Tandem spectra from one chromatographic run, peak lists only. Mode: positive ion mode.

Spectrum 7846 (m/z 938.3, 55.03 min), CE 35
Ion m/z: 267.0; 281.1; 282.2; 325.0; 326.2; 341.1; 342.0; 355.0; 356.1; 370.8; 372.0; 428.9; 430.1; 445.0; 446.0; 502.8; 888.1; 889.0
I: 18; 25; 8; 29; 8; 52; 10; 55; 18; 38; 15; 100; 29; 36; 11; 8; 10; 13

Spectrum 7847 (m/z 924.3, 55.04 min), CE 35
Ion m/z: 267.2; 281.2; 297.0; 325.2; 340.9; 342.1; 355.1; 356.2; 370.9; 429.0; 430.0; 444.9; 502.8; 518.9; 650.6; 887.7; 888.7; 889.8
I: 10; 9; 9; 12; 26; 8; 70; 13; 25; 100; 30; 25; 7; 10; 9; 19; 59; 9

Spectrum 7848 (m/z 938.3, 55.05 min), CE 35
Ion m/z: 281.1; 282.0; 325.0; 326.1; 341.0; 342.1; 355.0; 356.0; 357.1; 370.9; 371.9; 373.0; 428.9; 430.0; 431.1; 444.9; 445.9; 446.9
I: 36; 14; 41; 18; 48; 33; 60; 42; 14; 33; 23; 14; 100; 85; 31; 36; 31; 15

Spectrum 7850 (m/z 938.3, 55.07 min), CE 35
Ion m/z: 267.1; 281.1; 325.0; 326.0; 341.0; 342.1; 355.1; 356.1; 358.5; 370.9; 371.9; 429.0; 430.0; 444.9; 445.9; 502.8; 518.9; 888.4
I: 12; 28; 22; 5; 41; 10; 60; 7; 5; 48; 5; 100; 15; 29; 6; 11; 8; 6

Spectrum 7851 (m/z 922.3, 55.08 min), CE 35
Ion m/z: 267.1; 281.2; 325.1; 341.1; 349.2; 355.1; 356.0; 370.9; 429.0; 488.9; 625.3; 721.4; 809.5; 887.5; 888.3; 889.0; 905.8; 907.1
I: 4; 18; 7; 23; 4; 41; 4; 20; 100; 3; 4; 4; 4; 5; 50; 17; 13; 4

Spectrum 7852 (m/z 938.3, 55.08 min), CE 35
Ion m/z: 267.0; 281.1; 325.0; 326.1; 327.2; 341.1; 342.0; 355.0; 356.0; 358.2; 370.9; 371.9; 428.9; 430.0; 444.9; 503.0; 888.3; 889.3
I: 13; 22; 23; 5; 6; 48; 7; 66; 10; 4; 41; 8; 100; 19; 32; 9; 9; 6

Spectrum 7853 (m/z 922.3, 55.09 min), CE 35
Ion m/z: 267.1; 281.3; 324.9; 341.1; 355.1; 356.2; 371.0; 429.0; 430.0; 445.0; 502.6; 503.3; 518.9; 658.5; 887.6; 888.5; 889.6; 907.9
I: 12; 14; 10; 23; 44; 9; 6; 100; 27; 18; 15; 8; 8; 6; 10; 56; 21; 8

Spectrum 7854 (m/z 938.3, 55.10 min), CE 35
Ion m/z: 281.1; 325.1; 326.0; 327.0; 341.0; 342.1; 355.0; 355.9; 357.1; 370.9; 371.9; 372.9; 429.1; 430.0; 431.0; 445.1; 446.1; 889.6
I: 39; 41; 15; 15; 70; 36; 78; 48; 12; 54; 31; 18; 100; 73; 46; 41; 16; 26

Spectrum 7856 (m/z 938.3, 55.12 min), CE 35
Ion m/z: 267.0; 281.1; 282.2; 325.1; 326.2; 327.1; 341.0; 342.2; 355.0; 356.0; 370.9; 372.0; 428.9; 430.1; 444.9; 446.1; 503.0; 888.8
I: 11; 22; 4; 28; 10; 4; 52; 6; 62; 11; 46; 8; 100; 23; 32; 5; 7; 8

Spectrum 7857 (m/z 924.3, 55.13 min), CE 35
Ion m/z: 266.9; 281.0; 325.2; 327.0; 341.1; 355.1; 370.9; 429.0; 445.0; 462.4; 502.7; 545.4; 645.2; 650.6; 866.8; 874.9; 888.4; 905.6
I: 16; 9; 15; 6; 16; 100; 31; 83; 10; 5; 10; 6; 6; 7; 11; 6; 65; 14

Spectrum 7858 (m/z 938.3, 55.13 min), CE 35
Ion m/z: 267.0; 281.1; 282.1; 325.1; 327.1; 341.1; 342.2; 355.0; 355.9; 370.9; 372.0; 428.9; 430.0; 444.9; 445.9; 888.0; 888.8; 889.6
I: 11; 29; 7; 34; 8; 55; 11; 70; 16; 54; 6; 100; 29; 40; 8; 8; 8; 6

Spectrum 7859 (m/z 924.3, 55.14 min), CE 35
Ion m/z: 281.2; 325.1; 341.0; 342.0; 355.0; 371.2; 372.0; 428.9; 429.9; 444.9; 446.0; 502.5; 503.2; 519.0; 837.3; 888.2; 888.8; 889.7
I: 22; 10; 26; 10; 64; 18; 13; 100; 18; 15; 8; 12; 6; 6; 7; 43; 34; 24

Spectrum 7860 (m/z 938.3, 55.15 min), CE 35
Ion m/z: 267.0; 281.1; 282.1; 325.1; 326.0; 341.1; 342.1; 355.1; 356.0; 371.0; 372.0; 428.9; 430.0; 431.0; 445.0; 446.0; 889.7; 890.6
I: 17; 27; 14; 35; 16; 68; 30; 79; 49; 52; 37; 100; 94; 27; 46; 18; 22; 15

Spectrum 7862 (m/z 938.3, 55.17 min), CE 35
Ion m/z: 267.0; 281.1; 325.0; 341.1; 342.1; 355.1; 356.1; 358.2; 370.9; 371.9; 429.0; 430.0; 444.8; 445.9; 502.8; 518.6; 519.3; 888.3
I: 15; 25; 23; 56; 10; 65; 9; 4; 47; 5; 100; 20; 40; 6; 12; 4; 4; 8

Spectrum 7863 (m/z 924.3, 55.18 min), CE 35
Ion m/z: 267.0; 281.0; 325.0; 341.2; 355.1; 358.7; 371.0; 429.0; 445.0; 502.9; 518.9; 559.5; 650.6; 695.2; 864.5; 877.7; 888.0; 888.8
I: 18; 16; 13; 36; 53; 4; 25; 100; 8; 10; 10; 6; 12; 6; 5; 5; 71; 11

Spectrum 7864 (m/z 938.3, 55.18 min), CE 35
Ion m/z: 267.1; 281.1; 325.0; 326.1; 327.0; 341.0; 342.1; 355.0; 356.1; 370.9; 372.0; 429.0; 429.9; 444.9; 446.0; 502.9; 518.8; 888.5
I: 6; 19; 19; 6; 5; 37; 7; 56; 10; 34; 3; 100; 13; 22; 5; 10; 5; 9

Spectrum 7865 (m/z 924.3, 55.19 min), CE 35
Ion m/z: 267.1; 281.1; 325.1; 341.1; 342.3; 355.0; 356.0; 371.1; 371.9; 429.0; 429.9; 444.8; 445.6; 502.6; 519.1; 576.7; 888.4; 889.4
I: 9; 28; 13; 40; 6; 57; 12; 16; 7; 100; 15; 22; 11; 9; 7; 8; 89; 21

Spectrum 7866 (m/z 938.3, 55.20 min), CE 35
Ion m/z: 267.1; 281.1; 282.1; 325.0; 326.1; 327.1; 341.0; 342.0; 355.1; 356.1; 371.0; 372.1; 428.9; 430.0; 431.0; 444.8; 445.8; 889.6
I: 11; 33; 14; 26; 17; 11; 40; 29; 74; 32; 58; 29; 100; 84; 28; 38; 25; 14

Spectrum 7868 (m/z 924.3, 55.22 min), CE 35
Ion m/z: 267.0; 281.1; 325.0; 341.0; 355.1; 370.9; 429.0; 444.8; 503.0; 518.8; 887.8; 888.5
I: 9; 15; 12; 25; 59; 25; 100; 25; 8; 8; 5; 50

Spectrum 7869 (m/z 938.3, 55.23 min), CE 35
Ion m/z: 267.0; 281.2; 325.1; 327.1; 341.1; 355.1; 371.0; 429.0; 444.9; 502.9; 888.3; 889.0
I: 12; 17; 23; 6; 53; 61; 39; 100; 27; 5; 8; 3

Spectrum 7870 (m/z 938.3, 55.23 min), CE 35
Ion m/z: 267.0; 281.1; 325.0; 327.1; 341.0; 342.1; 355.0; 356.0; 358.5; 370.9; 371.9; 428.9; 430.1; 444.9; 446.0; 502.9; 518.8; 888.5
I: 11; 27; 25; 6; 56; 9; 79; 15; 5; 44; 6; 100; 15; 40; 4; 10; 4; 12

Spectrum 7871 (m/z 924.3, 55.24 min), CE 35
Ion m/z: 267.0; 281.1; 325.2; 341.1; 355.0; 356.1; 370.9; 372.0; 429.0; 429.9; 445.0; 518.9; 839.2; 888.0; 888.7; 889.7; 907.1; 907.8
I: 7; 23; 17; 23; 39; 8; 19; 6; 100; 24; 7; 5; 8; 17; 47; 18; 10; 5

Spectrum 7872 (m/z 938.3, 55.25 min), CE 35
Ion m/z: 267.1; 281.1; 282.2; 325.0; 326.1; 341.0; 342.1; 355.0; 356.0; 370.3; 371.0; 371.9; 428.9; 430.0; 431.0; 444.9; 445.9; 889.6
I: 15; 21; 12; 24; 14; 55; 35; 64; 48; 10; 42; 23; 100; 91; 23; 19; 34; 14

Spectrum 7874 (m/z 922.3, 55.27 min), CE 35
Ion m/z: 267.0; 281.1; 325.0; 341.1; 355.0; 371.0; 429.0; 444.9; 502.8; 518.8; 576.6; 650.4; 887.7; 888.6
I: 7; 14; 15; 26; 52; 18; 100; 19; 10; 5; 3; 5; 6; 38

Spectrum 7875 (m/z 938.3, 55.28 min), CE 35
Ion m/z: 267.1; 281.1; 296.8; 325.1; 327.1; 341.0; 355.1; 371.0; 428.9; 444.8; 502.9; 518.4; 888.3
I: 9; 24; 5; 35; 6; 44; 70; 38; 100; 36; 16; 4; 13

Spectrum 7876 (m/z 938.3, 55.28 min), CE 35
Ion m/z: 267.2; 281.1; 325.1; 327.0; 341.0; 342.1; 355.0; 356.1; 370.9; 372.0; 429.0; 430.0; 444.9; 445.9; 502.8; 518.7; 887.9; 888.6
I: 8; 20; 20; 5; 47; 5; 57; 5; 39; 4; 100; 12; 32; 4; 11; 6; 3; 7

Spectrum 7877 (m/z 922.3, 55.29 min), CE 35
Ion m/z: 267.1; 281.2; 325.1; 341.1; 355.1; 356.2; 370.9; 382.0; 428.9; 430.1; 444.7; 502.8; 518.8; 650.5; 887.4; 888.3; 889.1; 889.8
I: 5; 8; 8; 33; 57; 5; 23; 5; 100; 16; 13; 9; 12; 7; 12; 60; 16; 7

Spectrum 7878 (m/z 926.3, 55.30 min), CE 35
Ion m/z: 267.1; 281.0; 325.0; 341.1; 342.2; 355.1; 356.0; 370.9; 371.9; 429.0; 429.9; 445.4; 446.0; 502.8; 503.9; 651.5; 889.5; 890.5
I: 7; 11; 15; 26; 10; 29; 30; 17; 12; 62; 65; 14; 11; 10; 9; 7; 100; 13

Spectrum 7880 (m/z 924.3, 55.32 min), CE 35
Ion m/z: 267.1; 281.2; 325.2; 341.1; 355.0; 370.4; 371.0; 429.0; 444.9; 502.9; 518.8; 650.2; 887.3; 887.9; 888.5
I: 8; 13; 9; 26; 45; 3; 21; 100; 18; 9; 5; 3; 4; 7; 34

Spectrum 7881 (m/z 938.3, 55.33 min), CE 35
Ion m/z: 265.2; 267.0; 281.1; 325.0; 327.1; 341.2; 355.1; 370.9; 429.0; 444.3; 445.0; 502.9; 518.9; 888.6
I: 3; 13; 26; 27; 5; 50; 84; 47; 100; 9; 26; 11; 7; 13

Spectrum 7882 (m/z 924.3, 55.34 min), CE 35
Ion m/z: 267.1; 281.0; 324.9; 341.1; 355.2; 356.1; 371.0; 429.0; 430.0; 444.7; 503.0; 519.0; 576.6; 650.6; 824.9; 887.6; 888.4; 889.6
I: 13; 19; 7; 17; 41; 8; 21; 94; 26; 27; 4; 6; 4; 5; 7; 11; 100; 21

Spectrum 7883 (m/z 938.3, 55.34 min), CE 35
Ion m/z: 267.2; 281.2; 325.1; 327.1; 341.1; 342.1; 355.0; 356.1; 370.9; 371.9; 429.0; 430.1; 444.9; 446.0; 502.9; 518.9; 888.3; 889.2
I: 9; 24; 28; 4; 49; 5; 65; 7; 43; 5; 100; 12; 29; 5; 6; 11; 13; 6

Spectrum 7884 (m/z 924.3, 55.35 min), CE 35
Ion m/z: 281.1; 325.2; 341.0; 342.1; 355.0; 356.1; 371.0; 372.0; 429.0; 430.1; 431.0; 445.8; 502.9; 519.3; 576.8; 650.5; 889.2; 889.9
I: 23; 23; 34; 18; 49; 43; 26; 10; 100; 56; 18; 20; 14; 9; 9; 9; 45; 72

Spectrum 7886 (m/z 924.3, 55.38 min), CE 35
Ion m/z: 267.1; 281.1; 325.1; 341.0; 355.1; 370.9; 428.9; 444.9; 502.9; 519.0; 576.7; 650.5; 887.6; 888.4
I: 8; 13; 10; 23; 50; 20; 100; 16; 10; 7; 3; 5; 6; 42

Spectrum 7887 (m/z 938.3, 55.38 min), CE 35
Ion m/z: 267.1; 281.0; 296.9; 325.0; 341.1; 355.1; 358.2; 370.8; 415.1; 429.0; 444.9; 502.8; 519.1; 888.0; 888.7
I: 10; 18; 3; 30; 48; 72; 4; 45; 4; 100; 43; 11; 4; 6; 7

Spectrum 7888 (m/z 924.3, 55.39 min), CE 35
Ion m/z: 281.1; 325.1; 341.1; 342.1; 355.1; 356.1; 370.9; 400.2; 428.9; 429.9; 445.0; 502.7; 576.3; 650.1; 651.0; 887.1; 888.5; 889.5
I: 11; 10; 23; 6; 45; 13; 28; 4; 100; 21; 10; 8; 6; 6; 6; 7; 69; 26

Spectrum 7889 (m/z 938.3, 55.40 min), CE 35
Ion m/z: 267.1; 281.1; 325.0; 327.1; 341.0; 342.1; 355.0; 356.1; 370.9; 371.9; 429.0; 430.0; 444.9; 445.8; 502.8; 518.9; 888.1; 888.8
I: 10; 17; 24; 4; 39; 4; 65; 9; 40; 5; 100; 11; 33; 5; 12; 9; 4; 7

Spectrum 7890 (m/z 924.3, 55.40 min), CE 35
Ion m/z: 267.1; 281.0; 325.1; 341.1; 342.1; 355.0; 356.2; 357.1; 371.1; 371.9; 429.0; 429.9; 430.9; 445.0; 446.1; 888.8; 889.5; 890.3
I: 19; 15; 16; 41; 14; 69; 53; 12; 44; 17; 100; 95; 21; 13; 20; 36; 88; 27

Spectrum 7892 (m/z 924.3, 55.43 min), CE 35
Ion m/z: 267.1; 281.0; 325.1; 341.1; 355.1; 370.9; 429.0; 444.4; 445.1; 502.9; 518.8; 650.8; 888.4
I: 9; 19; 13; 29; 53; 25; 100; 3; 20; 12; 9; 4; 49

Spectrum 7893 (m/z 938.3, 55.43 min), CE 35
Ion m/z: 267.1; 281.1; 325.1; 327.2; 341.1; 355.1; 370.9; 429.0; 444.9; 503.0; 518.6; 888.5
I: 12; 20; 29; 3; 43; 55; 37; 100; 28; 8; 5; 6

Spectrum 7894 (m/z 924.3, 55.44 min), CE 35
Ion m/z: 267.0; 281.2; 325.1; 341.0; 342.0; 355.1; 370.9; 428.9; 430.0; 445.0; 502.7; 518.9; 576.8; 650.6; 878.4; 888.0; 888.8; 889.7
I: 4; 11; 16; 20; 5; 31; 14; 100; 9; 16; 4; 5; 6; 7; 4; 15; 41; 8

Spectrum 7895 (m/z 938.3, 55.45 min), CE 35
Ion m/z: 267.0; 281.1; 325.1; 326.1; 341.1; 342.1; 355.1; 356.1; 370.9; 371.9; 429.0; 430.0; 444.9; 446.0; 502.8; 518.8; 888.6; 889.7
I: 13; 17; 26; 4; 40; 6; 65; 6; 40; 4; 100; 10; 33; 5; 10; 7; 7; 7

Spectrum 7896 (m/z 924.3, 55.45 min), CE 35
Ion m/z: 267.0; 281.1; 341.0; 342.0; 354.9; 356.2; 370.2; 370.9; 371.8; 372.7; 429.0; 430.1; 431.0; 444.8; 445.9; 809.5; 889.2; 890.5
I: 17; 32; 33; 16; 61; 40; 18; 15; 17; 15; 100; 83; 27; 21; 14; 16; 77; 50

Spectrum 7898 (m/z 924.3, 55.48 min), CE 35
Ion m/z: 267.1; 281.2; 325.0; 341.0; 355.1; 370.9; 428.9; 444.9; 502.9; 518.8; 650.4; 887.8; 888.6
I: 8; 14; 13; 26; 48; 21; 100; 18; 9; 7; 5; 7; 38

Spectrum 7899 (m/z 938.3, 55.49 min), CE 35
Ion m/z: 267.1; 281.2; 296.8; 325.2; 327.1; 341.0; 355.1; 358.5; 371.0; 429.0; 444.8; 503.1; 518.8; 888.2
I: 11; 26; 5; 28; 6; 49; 72; 5; 43; 100; 34; 8; 6; 7

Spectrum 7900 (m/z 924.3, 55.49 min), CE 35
Ion m/z: 267.1; 281.1; 325.0; 341.2; 355.1; 356.1; 371.0; 428.9; 429.9; 444.7; 502.9; 518.9; 793.3; 853.5; 881.8; 888.3; 889.2; 890.1
I: 10; 9; 12; 27; 46; 5; 23; 100; 8; 18; 10; 6; 3; 3; 3; 62; 26; 3

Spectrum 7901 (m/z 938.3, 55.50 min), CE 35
Ion m/z: 267.1; 281.1; 325.0; 341.1; 342.0; 355.0; 356.0; 358.2; 370.9; 371.8; 429.0; 430.0; 444.9; 445.8; 502.9; 518.8; 888.3; 889.0
I: 13; 26; 27; 49; 7; 67; 7; 4; 49; 4; 100; 11; 40; 4; 11; 9; 9; 4

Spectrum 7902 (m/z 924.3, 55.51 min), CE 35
Ion m/z: 281.1; 325.0; 341.0; 342.0; 355.1; 356.1; 370.9; 372.0; 429.0; 430.0; 431.1; 445.0; 445.6; 503.5; 651.3; 889.1; 889.8; 890.7
I: 16; 9; 25; 20; 33; 28; 16; 13; 84; 100; 7; 24; 8; 7; 6; 53; 50; 15

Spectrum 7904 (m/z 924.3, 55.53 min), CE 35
Ion m/z: 267.1; 281.2; 325.1; 341.0; 355.1; 370.9; 428.9; 444.9; 503.0; 518.8; 650.6; 888.6
I: 8; 13; 12; 26; 49; 23; 100; 20; 9; 7; 5; 45

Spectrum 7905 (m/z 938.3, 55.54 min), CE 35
Ion m/z: 265.2; 267.0; 281.0; 296.8; 325.1; 327.1; 341.0; 355.1; 370.9; 429.0; 444.9; 502.9; 518.8; 888.6
I: 3; 13; 21; 3; 28; 4; 37; 61; 40; 100; 36; 9; 7; 7

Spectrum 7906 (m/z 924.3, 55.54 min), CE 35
Ion m/z: 267.2; 281.1; 325.1; 327.0; 341.1; 355.1; 356.0; 370.9; 429.0; 430.0; 444.8; 502.8; 518.8; 576.4; 650.6; 887.9; 888.5; 889.6
I: 5; 14; 3; 4; 24; 47; 4; 15; 100; 7; 15; 10; 6; 4; 5; 15; 46; 18

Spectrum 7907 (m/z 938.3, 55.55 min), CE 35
Ion m/z: 267.1; 281.1; 325.0; 327.1; 341.1; 342.2; 355.1; 356.1; 370.9; 372.0; 429.0; 430.0; 444.8; 445.9; 503.0; 518.9; 888.4; 889.6
I: 10; 27; 26; 5; 48; 6; 82; 7; 51; 6; 100; 13; 42; 5; 12; 7; 14; 7

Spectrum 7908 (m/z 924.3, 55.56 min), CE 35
Ion m/z: 268.1; 281.2; 325.0; 341.1; 342.1; 355.1; 356.1; 371.1; 372.1; 372.9; 428.9; 429.9; 431.0; 444.8; 445.9; 519.7; 889.4; 890.5
I: 8; 13; 19; 27; 22; 47; 31; 16; 9; 12; 82; 80; 14; 20; 11; 9; 100; 22

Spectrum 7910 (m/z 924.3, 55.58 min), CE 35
Ion m/z: 267.1; 281.2; 325.1; 341.1; 355.1; 371.0; 429.0; 444.9; 503.0; 518.8; 650.2; 887.6; 888.5
I: 8; 15; 12; 24; 55; 22; 100; 20; 11; 7; 4; 6; 44

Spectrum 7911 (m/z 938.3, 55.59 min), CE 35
Ion m/z: 265.0; 267.2; 281.1; 325.1; 327.1; 341.1; 355.1; 358.5; 370.9; 428.9; 444.9; 502.9; 518.9; 887.6; 888.6
I: 3; 11; 28; 29; 5; 51; 76; 6; 46; 100; 38; 7; 4; 3; 12

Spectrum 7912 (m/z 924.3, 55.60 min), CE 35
Ion m/z: 267.1; 281.0; 325.2; 341.1; 342.0; 354.9; 356.1; 371.0; 429.0; 430.0; 444.8; 518.6; 576.5; 685.1; 887.8; 888.6; 889.5; 906.9
I: 11; 14; 24; 22; 9; 50; 6; 15; 100; 19; 32; 6; 5; 7; 46; 61; 17; 10

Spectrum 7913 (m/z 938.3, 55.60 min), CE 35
Ion m/z: 267.1; 281.1; 325.0; 327.1; 341.1; 342.0; 355.1; 356.2; 358.2; 370.9; 428.9; 430.1; 444.9; 445.9; 502.8; 518.8; 888.1; 888.7
I: 11; 24; 21; 4; 43; 4; 61; 5; 4; 34; 100; 10; 39; 4; 10; 5; 5; 10

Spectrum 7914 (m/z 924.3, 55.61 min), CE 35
Ion m/z: 267.1; 281.1; 341.1; 342.1; 355.2; 356.1; 370.8; 371.8; 428.9; 429.9; 431.0; 444.8; 446.0; 577.8; 650.6; 889.2; 889.9; 890.7
I: 12; 18; 32; 12; 45; 28; 26; 14; 83; 79; 16; 17; 14; 9; 8; 100; 55; 9

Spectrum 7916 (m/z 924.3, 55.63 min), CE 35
Ion m/z: 267.0; 281.1; 325.1; 341.1; 355.1; 371.0; 429.0; 445.0; 503.0; 518.8; 650.4; 887.4; 888.4
I: 7; 12; 11; 26; 47; 21; 100; 20; 10; 6; 4; 4; 43

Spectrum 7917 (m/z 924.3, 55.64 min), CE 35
Ion m/z: 267.1; 281.1; 325.0; 327.1; 341.0; 355.1; 356.2; 370.9; 429.0; 430.0; 444.9; 445.9; 502.9; 518.4; 519.1; 650.4; 888.3; 889.5
I: 11; 11; 12; 5; 25; 62; 11; 20; 100; 21; 21; 9; 7; 5; 5; 6; 58; 33

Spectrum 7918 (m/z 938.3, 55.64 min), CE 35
Ion m/z: 267.0; 281.2; 297.1; 298.7; 325.1; 327.0; 341.2; 355.0; 358.3; 370.9; 415.1; 429.0; 444.9; 502.8; 518.7; 888.6
I: 11; 27; 5; 4; 37; 7; 69; 75; 3; 47; 5; 100; 43; 14; 5; 10

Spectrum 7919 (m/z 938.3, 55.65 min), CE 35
Ion m/z: 267.1; 281.1; 325.1; 327.0; 341.0; 342.0; 355.1; 356.0; 370.9; 372.1; 428.9; 430.1; 444.8; 446.0; 502.8; 518.8; 888.0; 888.7
I: 12; 28; 27; 4; 52; 5; 59; 6; 44; 6; 100; 10; 33; 3; 7; 7; 4; 8

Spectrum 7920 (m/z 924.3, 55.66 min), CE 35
Ion m/z: 281.1; 325.1; 325.9; 341.0; 342.2; 355.0; 356.1; 371.0; 372.0; 416.2; 429.0; 430.1; 431.1; 444.7; 446.0; 503.2; 889.4; 890.6
I: 17; 13; 10; 19; 10; 45; 29; 12; 7; 7; 74; 83; 13; 15; 15; 8; 100; 16

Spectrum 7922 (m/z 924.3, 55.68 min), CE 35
Ion m/z: 267.1; 281.1; 325.1; 341.1; 355.2; 371.0; 429.0; 445.1; 503.0; 518.7; 650.7; 887.6; 888.5
I: 7; 14; 15; 24; 49; 20; 100; 18; 9; 6; 3; 4; 47

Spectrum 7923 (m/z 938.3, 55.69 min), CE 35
Ion m/z: 267.2; 281.2; 297.0; 325.0; 341.0; 355.1; 370.9; 428.9; 444.9; 502.9; 888.4
I: 9; 23; 4; 29; 50; 62; 46; 100; 37; 9; 10

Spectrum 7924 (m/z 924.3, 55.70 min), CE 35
Ion m/z: 266.9; 281.0; 325.1; 341.1; 355.0; 356.1; 371.0; 428.9; 429.7; 430.3; 444.7; 502.8; 576.6; 650.9; 872.2; 887.6; 888.5; 889.5
I: 12; 16; 6; 19; 39; 5; 15; 100; 7; 7; 12; 7; 13; 6; 9; 8; 61; 15

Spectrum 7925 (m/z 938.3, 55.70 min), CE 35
Ion m/z: 267.1; 281.0; 325.0; 341.1; 342.1; 355.1; 356.1; 370.9; 371.9; 428.9; 430.1; 444.3; 444.9; 502.9; 518.8; 888.3; 889.6
I: 11; 16; 23; 37; 5; 54; 3; 30; 4; 100; 12; 3; 34; 10; 5; 8; 3

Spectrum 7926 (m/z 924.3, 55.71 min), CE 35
Ion m/z: 281.1; 282.1; 325.1; 341.0; 342.1; 355.0; 356.1; 358.6; 371.1; 429.0; 430.1; 431.0; 444.9; 446.0; 519.8; 888.7; 889.5; 890.5
I: 12; 11; 13; 26; 17; 61; 34; 9; 35; 80; 68; 14; 21; 19; 10; 24; 100; 13

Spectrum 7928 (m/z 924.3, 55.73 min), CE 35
Ion m/z: 267.1; 281.1; 325.1; 341.0; 355.1; 371.0; 429.0; 444.4; 445.1; 503.0; 518.8; 650.4; 887.6; 888.4
I: 8; 16; 13; 22; 50; 20; 100; 4; 14; 7; 6; 5; 9; 47

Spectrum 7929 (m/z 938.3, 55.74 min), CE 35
Ion m/z: 267.1; 281.1; 297.1; 325.0; 327.1; 341.1; 355.0; 358.6; 371.0; 429.0; 444.8; 502.9; 519.0; 888.6
I: 11; 25; 4; 26; 5; 41; 63; 3; 40; 100; 34; 11; 5; 6

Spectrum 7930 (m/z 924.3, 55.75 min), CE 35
Ion m/z: 267.2; 281.0; 325.2; 341.0; 342.2; 355.1; 356.2; 370.5; 371.2; 429.1; 430.1; 444.9; 503.0; 519.0; 669.5; 887.8; 888.7; 889.6
I: 7; 37; 18; 38; 7; 49; 10; 9; 7; 100; 13; 20; 8; 6; 8; 23; 57; 17

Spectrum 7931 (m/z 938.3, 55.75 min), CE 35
Ion m/z: 267.0; 281.1; 325.1; 327.1; 341.0; 342.1; 355.0; 356.1; 358.5; 370.9; 372.1; 429.0; 430.0; 444.9; 503.1; 518.7; 888.4; 889.5
I: 9; 21; 23; 6; 47; 7; 62; 9; 5; 40; 6; 100; 8; 31; 6; 8; 12; 5

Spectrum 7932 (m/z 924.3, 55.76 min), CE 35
Ion m/z: 281.3; 282.3; 325.1; 341.0; 342.1; 355.1; 356.2; 371.0; 428.9; 430.0; 431.1; 445.1; 446.0; 502.9; 504.0; 888.8; 889.6; 890.6
I: 16; 9; 14; 27; 13; 41; 32; 18; 83; 62; 9; 13; 11; 8; 8; 31; 100; 15

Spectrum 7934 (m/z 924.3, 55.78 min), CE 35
Ion m/z: 267.2; 281.1; 325.0; 341.0; 355.1; 370.9; 428.9; 444.9; 503.0; 518.8; 650.3; 887.7; 888.5
I: 8; 15; 12; 28; 48; 24; 100; 18; 9; 7; 5; 7; 40

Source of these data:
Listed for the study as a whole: Physcomitrium patens, blank sample
Mass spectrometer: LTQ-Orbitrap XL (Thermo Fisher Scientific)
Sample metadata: tissue: gametophore; organism: Physcomitrium patens; strain: Gransden; treatment: control
Study: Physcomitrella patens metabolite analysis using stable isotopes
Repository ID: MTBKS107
